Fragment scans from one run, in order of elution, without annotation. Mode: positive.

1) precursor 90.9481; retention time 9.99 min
55.9346 / 15
57.9350 / 13
72.9374 / 100
88.0701 / 5
90.9480 / 81

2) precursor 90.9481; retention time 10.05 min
55.0816 / 6
55.9347 / 17
69.0661 / 6
72.9374 / 100
90.9480 / 66

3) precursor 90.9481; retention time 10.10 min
55.9346 / 16
72.9374 / 100
80.8854 / 5
81.8957 / 6
87.9718 / 5
90.9480 / 69

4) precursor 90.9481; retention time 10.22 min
55.9347 / 14
57.9350 / 6
72.9374 / 100
84.9839 / 5
90.9480 / 76

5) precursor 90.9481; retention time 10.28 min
55.9346 / 13
57.9349 / 6
72.9374 / 100
86.8868 / 8
90.9480 / 89

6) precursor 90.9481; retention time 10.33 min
55.9346 / 18
57.9351 / 12
58.9428 / 9
72.9374 / 100
90.9480 / 76

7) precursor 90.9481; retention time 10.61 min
55.9346 / 18
57.9350 / 8
72.9374 / 100
77.0265 / 5
90.9480 / 76

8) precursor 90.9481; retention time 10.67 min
55.9346 / 18
56.0742 / 6
57.9351 / 12
72.9374 / 100
90.9480 / 84

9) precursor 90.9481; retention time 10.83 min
55.9346 / 13
58.9428 / 8
59.9303 / 10
72.9374 / 100
90.9480 / 74

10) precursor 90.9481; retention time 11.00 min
55.9346 / 14
57.9350 / 8
58.9428 / 6
72.9374 / 100
90.9480 / 75

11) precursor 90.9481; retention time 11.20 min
55.9346 / 17
57.9350 / 15
72.9374 / 100
89.0609 / 6
90.9480 / 72

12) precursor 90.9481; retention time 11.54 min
55.9346 / 15
57.9351 / 10
58.9428 / 6
72.9374 / 100
90.9480 / 75

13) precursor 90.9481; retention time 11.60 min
55.9347 / 15
57.9349 / 9
72.9374 / 100
90.9480 / 91

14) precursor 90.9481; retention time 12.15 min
55.9346 / 19
57.9350 / 9
58.9428 / 8
72.9373 / 100
90.9479 / 93

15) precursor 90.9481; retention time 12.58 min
53.0322 / 5
55.9346 / 19
57.9352 / 9
72.9374 / 100
81.9118 / 6
88.0633 / 6
90.9479 / 88

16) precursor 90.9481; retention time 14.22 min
55.9346 / 18
57.9350 / 10
58.9429 / 9
72.9374 / 100
90.9480 / 67

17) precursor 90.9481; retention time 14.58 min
51.9280 / 7
55.9346 / 13
57.9350 / 15
58.9427 / 7
72.9374 / 100
90.9480 / 72

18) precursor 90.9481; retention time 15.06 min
55.9347 / 9
57.9350 / 14
72.9374 / 100
90.9480 / 70

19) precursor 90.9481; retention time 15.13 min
55.9347 / 16
57.9351 / 10
72.9374 / 100
90.9480 / 78

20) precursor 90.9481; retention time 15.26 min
55.9345 / 16
57.9350 / 13
58.9237 / 5
58.9428 / 11
72.9373 / 100
90.9479 / 65

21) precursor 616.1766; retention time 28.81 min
497.1425 / 3
498.1499 / 39
557.1635 / 67
616.1767 / 100

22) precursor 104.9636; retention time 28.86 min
56.9425 / 15
59.0685 / 100
72.9374 / 69
77.0790 / 8
86.9528 / 6
90.9480 / 54
91.0564 / 13
91.0741 / 6
95.8971 / 6
97.1264 / 5
102.9480 / 10
104.9637 / 15

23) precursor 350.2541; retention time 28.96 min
77.0420 / 10
87.0627 / 14
105.0732 / 80
107.0525 / 18
109.0317 / 11
115.0940 / 10
133.1046 / 88
135.0840 / 13
143.0889 / 19
147.1202 / 5
171.1203 / 100
218.1578 / 9
350.2548 / 13

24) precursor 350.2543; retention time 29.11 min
77.0419 / 6
87.0627 / 14
105.0732 / 70
107.0525 / 13
109.0318 / 10
115.0940 / 7
119.0889 / 4
133.1046 / 83
135.0838 / 16
143.0889 / 20
171.1203 / 100
218.1577 / 8
350.2548 / 11

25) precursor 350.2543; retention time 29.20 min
77.0419 / 5
105.0732 / 60
107.0525 / 16
109.0318 / 9
119.0889 / 20
123.0474 / 5
133.1046 / 70
135.0839 / 17
143.0889 / 17
147.1201 / 19
171.1203 / 100
218.1577 / 8
269.1907 / 6
350.2551 / 11

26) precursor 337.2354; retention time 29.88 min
60.0809 / 4
62.9825 / 2
68.0065 / 2
93.0701 / 3
95.0857 / 3
141.0002 / 2
148.9274 / 2
151.0197 / 2
283.8520 / 2
308.9007 / 3
337.2352 / 100

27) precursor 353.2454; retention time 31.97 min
107.0856 / 29
235.2934 / 20
353.2454 / 100

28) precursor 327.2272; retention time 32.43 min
91.0545 / 9
91.9459 / 4
140.0708 / 8
154.8296 / 4
176.8121 / 4
183.0923 / 9
185.8699 / 4
202.1319 / 4
211.0869 / 14
259.2557 / 4
266.0224 / 4
267.1859 / 5
313.2054 / 12
327.2275 / 100

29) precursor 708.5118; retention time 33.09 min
327.0805 / 29
383.1437 / 46
439.2066 / 57
495.2697 / 100
551.3327 / 44
607.3958 / 61
663.4583 / 94
664.4621 / 4
708.5162 / 5

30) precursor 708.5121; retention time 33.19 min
327.0807 / 29
383.1439 / 46
439.2068 / 55
495.2698 / 100
551.3331 / 45
607.3961 / 52
663.4587 / 75
708.5164 / 4

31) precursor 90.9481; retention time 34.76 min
55.9346 / 16
72.9373 / 100
90.9479 / 81

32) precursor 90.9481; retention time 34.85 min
55.9346 / 19
72.9374 / 100
90.9480 / 90

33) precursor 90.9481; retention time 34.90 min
55.9346 / 19
72.9373 / 100
90.9479 / 93

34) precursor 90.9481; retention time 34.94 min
55.9346 / 21
72.9374 / 100
90.9480 / 86

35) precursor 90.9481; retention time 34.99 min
55.9346 / 20
72.9373 / 100
90.9479 / 94

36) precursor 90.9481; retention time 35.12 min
55.9346 / 16
72.9374 / 100
90.9480 / 92

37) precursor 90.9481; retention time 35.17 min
55.9346 / 19
72.9374 / 100
90.9479 / 90

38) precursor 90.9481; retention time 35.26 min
55.9346 / 19
72.9374 / 100
90.9479 / 92

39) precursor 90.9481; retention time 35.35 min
55.9346 / 20
72.9373 / 100
90.9479 / 98

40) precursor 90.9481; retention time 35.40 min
55.9346 / 23
72.9374 / 100
90.9479 / 92

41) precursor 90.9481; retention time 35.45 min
55.9346 / 18
72.9374 / 100
90.9480 / 97

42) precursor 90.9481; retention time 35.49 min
55.9346 / 17
57.9349 / 4
72.9374 / 100
90.9479 / 93

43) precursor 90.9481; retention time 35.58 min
55.9346 / 18
57.9349 / 4
72.9374 / 100
90.9480 / 90

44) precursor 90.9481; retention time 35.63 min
55.9346 / 16
72.9374 / 100
90.9480 / 96

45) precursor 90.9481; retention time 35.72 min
55.9346 / 22
57.9351 / 5
72.9374 / 100
90.9480 / 100

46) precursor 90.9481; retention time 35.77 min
55.9346 / 16
72.9374 / 100
90.9479 / 82

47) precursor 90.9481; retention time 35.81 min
55.9346 / 18
72.9373 / 100
90.9479 / 99

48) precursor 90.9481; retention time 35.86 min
55.9346 / 18
72.9373 / 100
90.9479 / 99

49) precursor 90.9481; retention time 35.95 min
55.9346 / 17
72.9374 / 96
90.9480 / 100

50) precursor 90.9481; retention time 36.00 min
55.9346 / 20
57.9350 / 5
72.9374 / 100
90.9479 / 98

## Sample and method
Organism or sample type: Mus musculus
Mass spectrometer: Orbitrap ID-X
Preparation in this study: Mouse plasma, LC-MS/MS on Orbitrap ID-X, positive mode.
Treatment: Bothrops atrox venom
Time: 3 h
Method: positive mode, Orbitrap ID-X
Material: plasma
Title: Snake Metabolomics bothrops Daboia
